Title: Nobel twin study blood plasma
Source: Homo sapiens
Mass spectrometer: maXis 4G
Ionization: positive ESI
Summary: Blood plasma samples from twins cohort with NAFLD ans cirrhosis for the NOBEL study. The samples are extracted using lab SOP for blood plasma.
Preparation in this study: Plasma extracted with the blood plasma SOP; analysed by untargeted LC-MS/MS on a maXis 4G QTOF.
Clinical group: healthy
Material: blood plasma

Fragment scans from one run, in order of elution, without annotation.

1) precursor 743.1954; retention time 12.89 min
149.044 32
167.055 32
184.074 61
225.046 20
239.098 32
281.050 19
299.062 100
300.061 45
359.029 42
415.036 20
429.091 27
503.110 47
603.538 42
741.437 71

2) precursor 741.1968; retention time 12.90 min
149.048 21
167.056 26
184.072 18
225.043 24
239.095 26
299.064 100
300.065 42
301.061 19
326.964 18
355.070 22
359.029 33
415.039 18
429.092 27
603.532 19

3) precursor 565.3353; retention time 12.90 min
86.098 3
89.047 3
104.109 3
113.078 3
125.023 4
137.054 4
282.283 11
283.284 5
308.299 4
311.319 3
315.127 5
355.899 4
562.501 4
565.338 100

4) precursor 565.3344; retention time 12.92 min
133.087 3
166.059 3
247.095 3
267.120 3
281.288 5
282.279 6
299.308 5
310.310 11
404.093 4
415.058 4
466.363 3
562.478 5
563.574 3
565.334 100

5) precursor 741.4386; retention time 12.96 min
184.075 27
277.151 4
281.052 6
299.063 10
356.070 6
421.163 5
507.243 5
600.495 5
603.535 21
604.536 7
605.546 4
738.554 4
739.515 5
741.439 100

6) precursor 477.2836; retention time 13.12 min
98.069 4
116.074 5
123.041 5
140.067 4
193.113 5
211.095 5
219.089 6
223.132 5
267.125 5
289.011 5
337.154 5
419.239 11
475.301 7
477.286 100

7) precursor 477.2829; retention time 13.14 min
86.099 7
119.089 5
144.977 5
197.080 7
243.084 4
251.046 6
253.023 4
323.180 6
361.277 4
421.301 5
434.054 5
475.286 4
475.331 5
477.281 100

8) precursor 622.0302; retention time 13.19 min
160.967 2
190.901 4
212.918 2
245.938 3
289.947 2
291.932 2
351.955 4
371.310 2
413.986 2
477.988 3
540.006 12
541.014 3
619.395 4
622.030 100

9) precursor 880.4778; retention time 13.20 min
86.097 23
104.109 18
137.056 13
141.094 9
146.980 18
161.126 10
184.074 47
275.973 15
283.997 29
305.979 98
306.985 18
323.027 12
329.255 9
880.479 100

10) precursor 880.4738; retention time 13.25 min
104.109 11
155.112 11
184.071 18
196.107 10
265.992 9
284.003 12
294.982 11
305.979 100
306.984 9
307.995 13
371.121 9
551.216 9
562.253 9
880.476 63

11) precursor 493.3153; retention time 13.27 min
123.040 10
184.941 8
197.121 9
200.093 9
213.142 11
215.783 8
223.065 9
225.110 8
282.123 10
421.230 11
453.336 11
491.291 8
491.337 10
493.309 100

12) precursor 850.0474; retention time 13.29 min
184.074 36
228.915 10
245.937 6
299.927 7
319.930 6
431.948 7
471.957 6
504.338 5
523.964 6
563.967 8
575.483 5
808.003 100
809.010 13
850.054 6

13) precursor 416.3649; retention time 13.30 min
122.065 13
123.076 11
124.089 15
137.137 12
150.067 16
151.075 39
159.125 13
169.095 14
184.071 20
191.108 20
219.140 16
286.913 13
403.268 21
416.364 100

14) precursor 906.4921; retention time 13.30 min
104.107 18
146.984 23
184.073 35
265.986 14
268.000 24
281.985 18
283.016 18
283.998 15
303.982 19
305.981 100
306.983 37
307.983 14
904.504 19
906.505 87

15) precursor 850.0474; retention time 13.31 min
175.988 4
184.072 15
675.986 9
808.002 100
809.010 15
850.047 17

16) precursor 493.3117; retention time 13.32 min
80.948 9
181.060 10
183.868 8
189.168 9
251.087 9
255.027 9
283.799 9
301.817 9
304.841 9
341.270 13
352.820 8
489.826 12
491.236 9
493.316 100

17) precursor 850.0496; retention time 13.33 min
184.074 15
675.984 6
808.002 100
809.010 15
850.055 11

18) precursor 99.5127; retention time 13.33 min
79.000 13
79.994 7
83.996 14
84.946 4
88.005 100
89.005 21
94.000 9
97.009 44
98.006 14

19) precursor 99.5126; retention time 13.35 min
79.000 8
83.997 6
88.004 46
89.002 13
97.010 100
98.004 17

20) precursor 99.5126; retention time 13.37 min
76.932 6
78.999 9
79.996 10
83.997 8
88.004 45
89.002 27
96.012 4
97.010 100
98.006 18

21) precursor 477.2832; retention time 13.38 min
123.042 9
123.098 6
137.058 10
197.078 7
251.044 8
284.829 5
293.142 6
307.111 8
363.167 6
403.215 5
419.237 5
475.227 6
475.408 6
477.284 100

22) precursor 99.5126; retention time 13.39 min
78.998 14
84.995 6
88.004 52
89.003 7
93.000 9
97.010 100
98.008 23

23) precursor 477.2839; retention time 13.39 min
109.067 5
143.066 5
155.108 5
181.076 5
191.160 6
209.079 6
251.046 9
307.111 10
363.173 6
419.235 8
441.460 5
475.168 6
475.304 12
477.282 100

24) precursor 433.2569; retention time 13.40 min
131.073 5
137.093 5
161.063 6
184.075 13
193.089 5
197.121 6
209.082 6
265.110 6
267.087 8
283.117 6
375.215 7
420.276 6
431.350 13
433.256 100

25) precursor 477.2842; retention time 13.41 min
83.085 4
111.118 4
149.954 5
181.090 5
195.100 5
198.081 7
213.065 4
247.896 4
251.050 13
251.128 5
253.049 4
419.228 6
475.394 5
477.286 100

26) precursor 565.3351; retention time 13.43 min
118.084 3
125.094 3
258.836 3
282.282 9
283.279 5
310.318 4
311.312 5
315.146 3
323.153 4
339.174 3
388.970 3
393.779 3
436.805 3
565.336 100

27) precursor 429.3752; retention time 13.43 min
87.080 21
121.101 19
134.960 21
153.077 21
165.099 30
181.083 26
190.905 29
191.111 19
223.095 23
255.202 19
301.146 19
325.002 21
427.297 23
429.376 100

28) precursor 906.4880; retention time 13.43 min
104.109 22
184.073 10
202.882 9
246.906 11
283.996 11
303.986 12
305.981 100
306.981 17
395.792 10
467.255 10
741.432 13
903.131 10
904.516 11
906.501 61

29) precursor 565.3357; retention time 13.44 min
111.047 3
126.029 3
137.057 3
151.151 3
223.064 4
246.076 5
282.280 12
283.286 4
299.304 8
310.312 9
311.317 4
425.328 3
489.251 4
565.337 100

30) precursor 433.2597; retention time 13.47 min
95.085 10
155.071 13
169.084 11
184.069 31
209.082 13
226.061 12
261.096 12
264.268 19
317.074 13
338.207 10
391.276 11
431.175 21
431.357 12
433.259 100

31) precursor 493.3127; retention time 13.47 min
125.096 8
135.040 7
151.114 7
154.097 7
156.073 11
185.034 8
253.143 8
305.178 9
306.177 8
309.204 8
336.807 15
489.807 11
491.264 10
493.312 100

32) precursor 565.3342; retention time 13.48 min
184.071 2
281.294 3
282.279 20
283.281 4
299.297 5
309.330 4
310.309 23
311.308 2
327.333 4
328.343 3
542.102 2
562.407 2
563.357 2
565.336 100

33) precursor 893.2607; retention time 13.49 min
147.067 27
167.056 23
225.042 26
239.091 23
267.000 23
281.052 35
285.008 32
299.060 48
355.071 100
356.072 62
357.067 35
359.034 36
371.102 60
445.126 34

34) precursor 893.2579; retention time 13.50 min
149.045 20
225.042 34
267.001 19
281.050 16
299.064 52
341.020 18
355.069 100
356.073 44
357.068 19
359.029 41
371.103 59
372.105 24
429.092 18
445.121 37

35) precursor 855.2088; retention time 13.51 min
184.075 65
223.065 16
267.000 21
268.005 28
299.061 24
355.072 48
356.070 22
357.067 18
371.097 35
447.116 17
576.502 16
809.001 44
853.517 17
855.206 100

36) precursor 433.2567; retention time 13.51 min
123.080 8
124.975 7
167.029 6
167.986 7
179.005 7
181.087 7
184.081 12
185.078 6
199.898 7
213.971 7
229.083 7
244.189 6
430.358 7
433.257 100

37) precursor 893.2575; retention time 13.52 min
223.065 26
225.045 32
239.095 25
267.002 23
268.000 21
285.011 35
299.065 37
300.065 26
355.072 100
356.073 28
359.027 40
371.103 46
372.101 29
445.119 36

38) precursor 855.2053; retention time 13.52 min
184.071 78
225.042 24
266.997 27
299.065 19
305.978 18
355.069 27
357.071 29
360.033 23
371.101 61
372.105 24
373.097 21
447.111 24
809.011 40
855.202 100

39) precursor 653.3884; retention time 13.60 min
139.873 2
173.981 2
183.099 3
219.139 4
228.104 3
264.269 4
269.135 2
282.286 3
309.203 2
343.155 2
512.658 2
567.619 3
651.407 2
653.389 100

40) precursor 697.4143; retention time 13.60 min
99.045 3
155.067 3
184.077 5
190.904 6
230.875 3
281.145 4
301.163 3
317.816 2
403.207 4
427.884 3
433.330 2
677.460 3
695.352 3
697.414 100

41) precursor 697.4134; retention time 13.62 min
86.098 5
149.061 3
167.143 3
190.896 5
229.143 3
271.150 3
309.834 3
358.745 4
365.160 3
394.405 3
408.242 3
626.341 3
637.393 3
697.416 100

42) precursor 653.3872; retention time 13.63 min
95.046 2
111.079 2
141.003 2
178.070 2
184.075 2
237.101 2
268.083 2
328.119 2
370.967 2
447.215 2
541.256 3
577.426 2
651.559 2
653.389 100

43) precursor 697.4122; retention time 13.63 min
131.071 3
155.036 3
179.002 3
185.077 3
190.904 4
209.009 3
266.288 3
271.148 5
275.125 4
313.277 3
331.140 3
383.329 4
695.608 3
697.414 100

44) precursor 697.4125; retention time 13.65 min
124.090 3
141.092 3
190.903 4
199.059 4
211.098 3
251.968 3
293.299 3
341.156 3
369.352 4
394.410 7
537.040 3
611.067 3
694.335 3
697.414 100

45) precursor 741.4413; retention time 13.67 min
155.040 4
184.073 16
209.077 5
265.140 5
266.990 6
280.017 6
293.190 5
300.062 7
313.269 11
538.645 5
685.455 5
732.254 5
734.049 5
741.442 100

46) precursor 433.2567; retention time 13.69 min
123.079 6
123.987 7
166.061 5
167.095 5
175.112 5
177.165 7
184.070 13
205.018 7
222.229 6
243.205 6
276.813 6
370.777 6
426.309 6
433.256 100

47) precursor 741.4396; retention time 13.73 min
140.046 4
149.042 3
164.969 4
183.063 5
184.074 16
199.052 4
224.885 3
239.091 6
313.280 4
456.047 3
599.501 7
601.519 3
604.550 3
741.445 100

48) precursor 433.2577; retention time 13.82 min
81.072 10
131.995 6
137.100 6
154.062 6
163.966 8
181.086 16
184.075 10
186.238 6
231.016 7
252.906 9
389.760 6
419.222 7
431.308 7
433.255 100

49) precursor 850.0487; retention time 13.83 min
245.941 5
299.924 5
319.932 5
675.978 6
808.000 100
809.007 23
850.043 13

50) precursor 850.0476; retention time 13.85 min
173.992 4
184.073 16
339.942 5
543.959 6
563.973 7
807.929 5
808.002 100
808.986 8
809.021 6
850.044 11

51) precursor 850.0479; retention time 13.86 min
184.073 5
245.935 5
319.935 5
807.922 4
808.000 100
808.998 14
850.045 20

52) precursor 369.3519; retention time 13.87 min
117.073 15
125.017 15
137.132 13
147.118 15
153.159 13
159.098 13
160.121 15
196.076 14
197.019 13
243.018 18
285.015 22
367.167 15
367.198 22
369.347 100

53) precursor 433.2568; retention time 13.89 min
139.073 8
169.014 9
184.078 8
190.907 17
197.161 9
242.006 8
265.100 8
277.184 13
286.979 9
325.202 8
333.205 8
431.177 8
431.248 13
433.258 100

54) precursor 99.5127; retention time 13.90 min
78.999 17
79.996 9
86.941 4
88.005 67
89.002 20
91.966 7
97.010 100
98.010 20

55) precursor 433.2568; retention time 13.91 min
101.061 7
110.095 7
184.072 12
208.910 7
212.096 7
265.057 8
280.000 10
303.125 7
327.183 8
361.946 7
374.191 7
405.788 7
414.768 8
433.254 100

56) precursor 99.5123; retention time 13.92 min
76.933 6
78.998 16
83.997 6
84.946 5
88.005 95
89.000 12
97.010 100
98.006 22

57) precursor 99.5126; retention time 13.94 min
76.934 5
79.001 18
88.004 58
89.003 15
97.010 100
98.007 11

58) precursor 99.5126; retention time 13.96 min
79.000 10
83.996 6
85.001 5
88.005 52
88.026 5
89.003 8
93.058 4
97.010 100
98.006 22

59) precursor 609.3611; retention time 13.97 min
123.039 1
147.120 2
155.027 1
198.881 1
231.133 1
271.116 2
289.930 1
343.184 2
485.786 1
553.286 1
569.383 2
593.341 1
607.392 2
609.362 100

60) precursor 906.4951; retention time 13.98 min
104.110 20
146.982 22
184.077 16
189.932 12
246.904 10
283.017 19
305.980 100
306.983 28
414.963 11
459.984 12
596.785 12
904.486 12
904.548 10
906.486 40

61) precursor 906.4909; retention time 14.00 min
123.081 12
155.069 10
161.860 9
184.077 15
217.028 9
268.009 8
283.019 18
305.980 100
306.985 26
466.816 10
604.419 9
735.549 10
903.582 10
906.491 79

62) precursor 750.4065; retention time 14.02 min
98.985 10
146.981 17
184.076 100
190.898 12
331.138 15
471.159 12
693.347 12
694.344 15
709.380 62
710.385 41
711.381 55
712.367 17
746.569 26
747.573 12

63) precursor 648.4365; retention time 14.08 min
97.108 32
123.041 61
123.078 46
149.047 31
272.975 37
375.903 32
476.068 30
506.339 31
546.324 40
592.042 32
614.653 30
645.496 31
645.620 30
648.441 100

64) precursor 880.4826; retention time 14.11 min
104.107 23
107.967 15
184.076 27
200.883 21
250.912 19
263.938 16
295.149 19
295.977 19
305.979 100
341.108 16
356.074 29
403.674 19
488.689 16
878.480 26

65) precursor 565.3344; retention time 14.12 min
123.081 3
228.098 2
247.103 3
281.303 3
282.280 22
283.280 7
291.102 2
299.312 2
310.313 23
311.315 3
327.345 5
339.150 2
563.475 3
565.336 100

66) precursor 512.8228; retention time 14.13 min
111.007 54
138.071 46
181.974 62
197.086 59
209.077 63
281.134 50
315.987 44
318.786 51
321.236 51
455.960 47
481.223 47
489.816 100
495.726 47
507.829 51

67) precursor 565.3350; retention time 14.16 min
100.084 2
125.138 2
139.034 2
281.297 4
282.277 11
282.305 5
283.261 3
308.278 2
309.317 3
310.309 9
311.309 3
327.336 2
563.279 4
565.334 100

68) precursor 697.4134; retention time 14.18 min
123.042 2
123.059 3
181.085 4
190.904 7
199.062 3
207.032 3
209.914 3
216.061 3
271.118 3
359.169 4
405.329 4
447.213 4
463.210 3
697.414 100

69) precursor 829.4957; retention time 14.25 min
82.944 17
184.073 100
336.095 10
341.067 9
353.169 11
383.216 9
419.215 11
580.379 11
748.424 9
808.587 9
826.569 11
826.691 12
827.554 9
829.495 54

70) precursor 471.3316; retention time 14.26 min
142.094 19
151.074 16
157.019 16
162.905 17
187.997 19
190.905 38
191.900 16
250.986 17
251.116 17
285.814 19
307.821 19
363.183 27
469.256 22
471.337 100

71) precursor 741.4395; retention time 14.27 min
80.947 3
125.000 5
181.082 3
184.073 11
217.032 3
221.030 3
271.116 4
271.148 6
359.163 4
695.435 5
738.513 3
738.651 3
739.580 4
741.442 100

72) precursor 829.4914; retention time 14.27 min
146.984 12
184.074 100
185.077 11
186.075 10
197.078 9
285.906 9
335.327 9
373.181 9
406.303 12
523.254 8
647.520 12
650.529 9
825.539 15
829.494 50

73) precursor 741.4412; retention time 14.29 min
123.045 5
155.088 3
163.075 3
184.073 14
223.129 3
241.224 3
299.067 3
357.210 3
357.244 3
375.171 3
695.435 3
738.482 3
739.703 4
741.441 100

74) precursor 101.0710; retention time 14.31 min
76.934 8
79.991 11
89.002 39
98.008 50
98.995 10
101.071 100

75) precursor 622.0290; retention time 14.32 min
227.922 4
245.932 4
254.927 4
262.261 4
264.268 4
288.934 4
331.953 6
475.998 4
540.004 11
558.017 4
619.365 5
619.409 7
620.411 4
622.028 100

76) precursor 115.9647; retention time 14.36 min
92.949 18
104.017 7
105.935 8
108.011 9
115.966 100

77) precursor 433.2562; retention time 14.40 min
80.948 12
117.055 7
123.052 8
133.083 7
135.004 7
205.039 7
211.025 7
235.095 8
253.978 8
277.149 7
306.927 7
319.230 9
375.248 7
433.255 100

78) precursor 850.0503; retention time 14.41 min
184.075 17
197.079 10
228.913 11
243.946 6
245.933 13
266.805 7
307.987 7
563.966 9
655.966 7
675.971 16
807.996 100
809.001 14
847.651 11
850.040 28

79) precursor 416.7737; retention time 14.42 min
80.947 100
82.947 9
97.101 15
123.080 9
152.088 9
157.014 11
177.162 9
191.903 12
203.040 12
218.854 11
223.094 10
288.150 9
380.180 12
415.199 15

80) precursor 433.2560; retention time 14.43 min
82.946 7
95.086 6
137.999 6
140.984 8
166.076 7
180.875 6
181.086 5
190.921 6
219.099 6
258.099 7
264.260 7
267.130 6
373.302 8
433.255 100

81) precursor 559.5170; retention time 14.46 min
80.944 7
109.106 6
119.958 6
123.040 8
137.056 4
143.014 6
181.092 6
223.098 5
267.115 6
282.282 5
319.226 6
512.659 5
557.373 6
559.515 100

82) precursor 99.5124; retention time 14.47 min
77.939 4
78.998 24
83.997 6
88.004 90
89.002 30
97.009 100
98.001 28

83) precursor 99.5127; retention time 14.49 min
79.000 19
79.996 24
88.006 55
89.001 27
97.010 100
97.080 15
97.995 19
98.008 24

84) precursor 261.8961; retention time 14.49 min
80.949 66
101.057 32
135.003 29
143.962 31
175.004 31
177.996 60
191.114 33
194.012 50
212.977 30
228.900 36
243.878 48
245.100 39
256.891 35
261.895 100

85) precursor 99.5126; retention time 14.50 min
78.998 57
79.997 12
83.995 13
88.002 39
97.009 100
98.008 19

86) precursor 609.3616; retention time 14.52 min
80.947 4
87.056 1
150.997 2
197.078 2
215.997 2
229.098 2
243.087 2
272.164 2
329.162 2
483.009 2
568.407 2
607.316 3
607.456 2
609.361 100

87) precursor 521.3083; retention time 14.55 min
80.948 10
132.987 3
137.100 3
184.075 5
190.897 5
191.895 3
225.040 3
250.167 4
332.891 3
405.168 3
415.036 4
519.278 4
519.345 3
521.309 100

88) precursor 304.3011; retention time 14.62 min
91.053 13
104.023 8
111.010 6
129.065 6
164.098 6
174.865 6
212.239 40
270.069 5
274.202 5
279.904 5
284.911 6
302.281 12
302.308 9
304.302 100

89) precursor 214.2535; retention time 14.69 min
86.104 3
114.071 4
116.070 4
133.932 8
135.068 3
145.049 3
151.941 6
155.111 3
174.001 3
174.957 6
183.100 3
196.122 3
198.122 3
214.255 100

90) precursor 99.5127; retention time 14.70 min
79.000 19
79.997 4
88.005 67
89.002 18
97.010 100
98.007 25

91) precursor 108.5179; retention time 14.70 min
75.943 13
79.000 11
83.996 13
87.004 10
88.005 67
89.002 14
97.010 100
98.014 86
98.039 12
98.961 16
100.012 12
105.014 22
106.013 51
107.014 27
